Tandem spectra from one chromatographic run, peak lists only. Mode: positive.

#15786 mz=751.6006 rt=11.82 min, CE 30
strong (>30%): 184.073
weak (<5%): 86.096

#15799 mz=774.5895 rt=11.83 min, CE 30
strong (>30%): 146.982 592.529
medium (5-30%): 86.096 184.073 569.544 570.547 591.521 715.513 716.522 774.590
weak (<5%): 185.077 225.222 474.297

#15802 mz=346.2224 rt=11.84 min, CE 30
strong (>30%): 58.439 67.196 68.905 71.467 97.042 123.850 176.699

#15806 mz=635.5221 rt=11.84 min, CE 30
strong (>30%): 139.170 433.988 635.529
medium (5-30%): 179.966 374.171

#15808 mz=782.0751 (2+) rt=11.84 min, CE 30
strong (>30%): 184.074 464.312 511.390 512.391
medium (5-30%): 300.970 411.536 1072.567

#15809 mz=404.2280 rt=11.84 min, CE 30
strong (>30%): 54.803 67.773 93.542 178.598 180.039 370.263

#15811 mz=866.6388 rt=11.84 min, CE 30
strong (>30%): 184.073
medium (5-30%): 143.446 182.271 190.494

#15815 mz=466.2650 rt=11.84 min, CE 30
strong (>30%): 57.278 62.863 63.419 116.079 175.113 199.666 207.300 215.561 263.148

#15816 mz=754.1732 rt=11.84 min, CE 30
strong (>30%): 184.073
weak (<5%): 86.096 185.076

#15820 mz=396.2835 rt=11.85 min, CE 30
strong (>30%): 107.989 128.997 136.066 167.917 328.256 346.268

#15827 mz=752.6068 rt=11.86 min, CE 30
strong (>30%): 184.073
weak (<5%): 86.096

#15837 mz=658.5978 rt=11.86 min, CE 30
strong (>30%): 89.060 133.086
medium (5-30%): 175.785 320.203

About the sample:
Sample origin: Caenorhabditis elegans
MS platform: Thermo Orbitrap ID-X Tribrid
Sample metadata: method: positive mode lipidomics, C18; material: whole worms (day 1 adults); medium: NGM plates with OP50, 51 mM NaCl; genotype: osm-8(dr170) mutant; time: day 1 adult; sample source: C.Elegans tissue
Title: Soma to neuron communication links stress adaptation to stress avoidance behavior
